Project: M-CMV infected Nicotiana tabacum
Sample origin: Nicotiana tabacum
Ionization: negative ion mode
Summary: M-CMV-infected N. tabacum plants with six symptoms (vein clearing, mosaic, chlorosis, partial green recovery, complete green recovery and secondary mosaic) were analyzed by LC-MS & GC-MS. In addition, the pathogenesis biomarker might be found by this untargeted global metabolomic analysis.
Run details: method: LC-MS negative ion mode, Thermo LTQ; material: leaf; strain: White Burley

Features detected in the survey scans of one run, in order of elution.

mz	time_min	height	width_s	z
430.3	2.20	1.2e3	3	-
445.3	2.20	1.2e3	4	-
317.9	2.20	1.1e3	4	-
286.2	2.20	9.9e2	3	-
403.2	2.20	7.5e2	2	-
579.4	2.20	7.0e2	2	-
261.0	2.20	6.9e2	3	-
431.3	2.20	6.8e2	5	-
449.2	2.20	6.8e2	5	-
335.2	2.20	6.4e2	3	-
245.0	2.20	3.0e3	2	-
142.1	2.20	8.7e2	44	-
316.8	2.20	7.3e2	4	-
290.1	2.20	5.9e2	2	-
289.1	2.21	1.6e3	3	-
493.3	2.21	5.5e2	3	-
423.2	2.21	5.4e2	13	-
236.7	2.22	2.3e3	37	-
456.4	2.22	5.7e2	2	-
241.1	2.23	2.1e3	4	-
247.2	2.23	2.0e3	3	-
422.3	2.24	1.2e3	2	-
411.2	2.24	8.6e2	2	-
414.3	2.24	6.2e2	6	-
120.1	2.25	1.4e3	22	-
365.3	2.25	5.7e2	3	-
372.5	2.25	5.6e2	5	-
289.0	2.25	1.3e3	2	-
82.5	2.25	1.0e3	4	-
452.2	2.25	6.4e2	3	-
351.2	2.26	4.2e3	3	1
389.2	2.26	3.1e3	3	1
417.3	2.26	1.9e3	3	-
292.2	2.26	1.0e3	3	-
334.3	2.26	7.0e2	3	-
379.2	2.26	5.4e2	4	-
433.2	2.27	2.1e3	2	1
408.2	2.27	8.2e2	3	-
745.4	2.27	5.4e2	5	-
237.9	2.27	5.3e2	5	-
192.9	2.28	2.7e3	44	-
307.3	2.28	1.5e3	3	-
363.2	2.28	7.2e2	3	-
596.0	2.28	7.0e2	3	-
407.2	2.29	1.1e3	3	-
592.3	2.29	1.0e3	5	1
398.8	2.29	8.9e2	4	-
670.9	2.29	8.5e2	2	1
218.1	2.29	7.4e2	4	-
400.0	2.29	6.5e2	5	-
368.2	2.29	6.2e2	2	-
385.2	2.29	6.2e2	5	-
472.3	2.29	6.0e2	5	-
350.3	2.29	5.3e2	6	-
336.3	2.30	2.4e3	2	-
384.9	2.30	1.4e3	4	-
357.4	2.30	1.3e3	3	-
421.2	2.30	1.1e3	3	-
386.3	2.30	8.8e2	3	-
321.3	2.30	5.3e2	4	-
236.1	2.31	1.3e3	6	-
429.4	2.31	8.9e2	5	-
320.3	2.31	7.9e2	3	-
409.3	2.31	7.3e2	5	-
388.2	2.31	7.3e2	3	-
500.4	2.31	5.4e2	3	-
513.2	2.31	3.1e3	10	-
215.1	2.31	1.7e3	2	-
455.3	2.31	8.1e2	3	-
343.2	2.32	9.9e2	3	-
393.2	2.32	9.4e2	3	1
307.2	2.33	4.4e3	3	-
391.1	2.33	5.6e2	11	-
222.9	2.34	2.3e3	30	-
417.3	2.34	1.8e3	2	1
250.4	2.34	1.7e3	8	-
289.2	2.34	1.0e3	3	-
359.2	2.34	1.0e3	9	-
361.2	2.34	9.4e2	3	1
784.2	2.34	8.9e2	2	1
462.2	2.34	6.2e2	4	-
539.3	2.34	6.1e2	3	-
463.2	2.34	6.0e2	4	-
553.1	2.34	5.3e2	10	-
375.1	2.34	5.2e2	4	-
272.2	2.35	1.6e3	2	1
514.3	2.35	1.2e3	10	-
349.2	2.35	9.6e2	3	-
479.3	2.35	6.5e2	3	-
358.3	2.36	1.1e3	5	-
314.7	2.36	7.2e2	6	-
416.3	2.36	6.8e2	5	-
605.2	2.36	5.6e2	5	-
428.5	2.36	5.2e2	6	-
526.1	2.36	5.4e2	3	-
367.4	2.36	5.3e2	4	-
445.3	2.37	1.3e3	2	1
413.1	2.37	6.3e2	4	-
377.2	2.37	6.1e2	8	-
282.3	2.37	5.9e2	7	-
206.4	2.38	1.4e3	3	-
82.2	2.38	6.2e2	5	-
567.3	2.39	2.2e3	3	1
390.2	2.39	7.9e2	3	-
317.7	2.39	7.1e2	3	-
313.1	2.39	6.8e2	3	-
419.2	2.40	1.0e3	2	1
368.1	2.40	9.2e2	2	-
286.3	2.40	8.0e2	3	-
371.2	2.40	7.7e2	4	-
378.2	2.40	6.8e2	4	-
323.1	2.41	8.4e2	3	-
386.1	2.41	7.5e2	5	-
333.2	2.41	6.0e2	2	-
398.3	2.41	5.4e2	6	-
362.0	2.42	9.0e2	3	-
298.5	2.42	8.9e2	3	-
236.1	2.42	7.0e2	5	-
321.1	2.42	5.7e2	6	-
474.5	2.42	5.4e2	4	-
670.4	2.42	5.1e2	4	-
163.0	2.42	3.9e3	31	-
281.2	2.42	1.5e3	8	-
459.3	2.42	6.8e2	6	-
210.2	2.42	5.8e2	27	-
442.5	2.42	5.4e2	4	-
441.3	2.43	9.6e2	4	-
563.2	2.44	1.1e3	4	-
433.2	2.44	8.6e2	3	-
564.3	2.44	7.2e2	3	1
579.5	2.44	5.9e2	2	-
486.3	2.45	1.2e3	4	-
239.0	2.46	1.0e3	11	-
819.1	2.46	8.8e2	2	1
367.1	2.46	8.0e2	2	-
301.1	2.46	5.6e2	7	-
263.1	2.47	1.9e3	2	-
195.0	2.47	1.4e3	3	-
509.2	2.47	8.7e2	3	-
277.2	2.47	8.6e2	4	-
458.0	2.47	5.6e2	7	-
401.2	2.47	5.1e2	5	-
235.1	2.47	1.7e3	3	-
431.3	2.47	1.7e3	3	-
306.2	2.47	1.1e3	2	-
533.2	2.47	9.1e2	3	1
515.0	2.48	2.8e3	2	1
393.3	2.48	1.6e3	3	1
259.0	2.48	6.9e2	11	-
478.4	2.48	6.8e2	8	-
471.1	2.48	6.6e2	3	-
111.2	2.49	1.8e3	5	-
250.4	2.49	1.7e3	10	-
528.2	2.49	6.4e2	3	-
477.3	2.49	6.0e2	5	-
537.2	2.49	5.3e2	5	-
349.1	2.50	4.4e3	3	1
417.3	2.50	2.8e3	2	1
358.3	2.50	1.8e3	3	-
527.1	2.50	8.3e2	4	-
190.2	2.52	8.2e2	4	-
160.2	2.52	7.7e2	13	-
314.3	2.52	5.8e2	21	-
331.2	2.52	5.4e2	3	-
521.2	2.52	1.4e3	3	-
322.2	2.52	9.6e2	3	-
414.2	2.52	6.3e2	4	-
356.2	2.52	5.2e2	3	-
191.0	2.53	4.2e3	2	-
353.0	2.53	1.7e3	2	-
636.4	2.53	5.6e2	5	-
176.2	2.54	8.5e2	6	-
444.3	2.54	5.4e2	6	-
439.3	2.55	2.1e3	2	1
366.4	2.55	8.0e2	3	-
615.3	2.55	7.3e2	5	1
248.3	2.55	5.8e2	6	-
367.0	2.56	4.5e3	2	1
433.3	2.56	1.5e3	2	1
397.1	2.56	1.3e3	2	1
432.3	2.56	6.4e2	4	-
503.2	2.56	5.5e2	5	-
540.0	2.56	5.4e2	3	-
691.2	2.56	5.3e2	2	-
361.3	2.57	1.9e3	2	1
144.1	2.57	1.6e3	25	-
714.4	2.57	8.5e2	3	1
570.4	2.57	5.2e2	4	-
125.1	2.58	4.5e3	3	-
285.2	2.58	1.6e3	2	-
357.3	2.58	1.2e3	2	-
387.2	2.58	7.5e2	5	-
286.1	2.58	7.3e2	3	-
358.4	2.58	8.2e2	3	-
499.1	2.58	5.2e2	5	-
274.2	2.58	5.1e2	5	-
90.3	2.59	2.7e3	12	-
261.0	2.59	9.9e2	6	-
178.2	2.59	9.8e2	6	-
247.1	2.59	8.7e2	5	-
